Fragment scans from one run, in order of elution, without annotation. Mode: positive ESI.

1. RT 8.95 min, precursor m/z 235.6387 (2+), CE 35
| m/z | rel. int. |
|---|---|
| 144.813 | 43 |
| 179.121 | 476 |
| 189.044 | 100 |
| 193.852 | 64 |
| 199.998 | 40 |
| 204.959 | 36 |
| 207.956 | 45 |
| 217.459 | 290 |
| 218.111 | 41 |
| 224.006 | 33 |
| 226.660 | 999 |
| 290.240 | 36 |
| 308.239 | 95 |
| 374.615 | 30 |

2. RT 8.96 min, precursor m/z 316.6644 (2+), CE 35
| m/z | rel. int. |
|---|---|
| 144.881 | 25 |
| 226.695 | 28 |
| 235.705 | 78 |
| 274.924 | 21 |
| 298.661 | 206 |
| 307.724 | 999 |
| 308.757 | 31 |
| 352.859 | 27 |
| 452.494 | 57 |
| 470.305 | 130 |

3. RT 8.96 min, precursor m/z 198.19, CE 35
| m/z | rel. int. |
|---|---|
| 69.011 | 194 |
| 82.935 | 607 |
| 93.028 | 325 |
| 94.892 | 192 |
| 96.866 | 552 |
| 106.894 | 251 |
| 109.002 | 245 |
| 113.884 | 391 |
| 121.028 | 173 |
| 124.914 | 175 |
| 141.948 | 158 |
| 155.895 | 129 |
| 156.924 | 441 |
| 180.004 | 999 |

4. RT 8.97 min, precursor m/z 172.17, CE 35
| m/z | rel. int. |
|---|---|
| 79.831 | 316 |
| 101.148 | 68 |
| 126.184 | 141 |
| 130.932 | 999 |
| 131.955 | 230 |
| 151.341 | 312 |

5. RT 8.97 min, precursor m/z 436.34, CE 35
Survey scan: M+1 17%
| m/z | rel. int. |
|---|---|
| 260.235 | 62 |
| 273.938 | 45 |
| 378.742 | 20 |
| 391.041 | 999 |
| 394.658 | 70 |
| 400.275 | 134 |
| 419.353 | 31 |
| 422.212 | 405 |
| 424.294 | 207 |

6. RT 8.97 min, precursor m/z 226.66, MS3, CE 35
| m/z | rel. int. |
|---|---|
| 157.627 | 68 |
| 176.147 | 161 |
| 208.786 | 427 |
| 217.716 | 999 |

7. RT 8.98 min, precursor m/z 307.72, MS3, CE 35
| m/z | rel. int. |
|---|---|
| 217.681 | 68 |
| 226.698 | 73 |
| 238.838 | 20 |
| 257.918 | 36 |
| 271.847 | 28 |
| 280.789 | 82 |
| 289.567 | 107 |
| 298.721 | 999 |
| 299.625 | 29 |

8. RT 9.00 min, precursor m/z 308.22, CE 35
| m/z | rel. int. |
|---|---|
| 129.044 | 53 |
| 146.093 | 60 |
| 170.118 | 45 |
| 188.198 | 80 |
| 200.119 | 33 |
| 216.187 | 71 |
| 219.058 | 34 |
| 221.259 | 35 |
| 234.266 | 80 |
| 254.222 | 131 |
| 272.273 | 524 |
| 290.264 | 999 |
| 291.280 | 53 |
| 298.745 | 170 |

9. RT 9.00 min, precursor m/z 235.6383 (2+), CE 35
| m/z | rel. int. |
|---|---|
| 145.623 | 23 |
| 163.184 | 25 |
| 179.118 | 426 |
| 180.126 | 37 |
| 193.922 | 35 |
| 199.942 | 40 |
| 207.078 | 26 |
| 207.972 | 21 |
| 217.482 | 152 |
| 218.164 | 26 |
| 226.591 | 999 |
| 229.631 | 26 |
| 262.181 | 31 |
| 308.341 | 62 |

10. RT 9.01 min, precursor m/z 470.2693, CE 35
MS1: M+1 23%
| m/z | rel. int. |
|---|---|
| 232.195 | 113 |
| 254.178 | 79 |
| 308.290 | 42 |
| 332.282 | 132 |
| 344.006 | 66 |
| 350.075 | 41 |
| 362.223 | 78 |
| 378.344 | 42 |
| 396.265 | 52 |
| 415.756 | 96 |
| 434.400 | 503 |
| 435.350 | 46 |
| 452.307 | 999 |
| 458.114 | 61 |

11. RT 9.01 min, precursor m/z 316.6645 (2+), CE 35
| m/z | rel. int. |
|---|---|
| 217.861 | 40 |
| 226.792 | 110 |
| 235.500 | 38 |
| 253.437 | 27 |
| 271.149 | 78 |
| 275.707 | 22 |
| 298.664 | 194 |
| 299.333 | 59 |
| 307.650 | 999 |
| 398.640 | 30 |
| 416.112 | 49 |
| 440.504 | 48 |
| 452.347 | 109 |
| 470.360 | 48 |

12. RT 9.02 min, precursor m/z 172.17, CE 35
| m/z | rel. int. |
|---|---|
| 85.999 | 25 |
| 108.113 | 67 |
| 126.146 | 25 |
| 130.857 | 999 |
| 154.002 | 75 |
| 154.956 | 40 |

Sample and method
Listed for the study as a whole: food metagenome, blank sample
Mass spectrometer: LTQ-FT (Thermo Fisher Scientific)
Run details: food: Bread; organism: food metagenome
Data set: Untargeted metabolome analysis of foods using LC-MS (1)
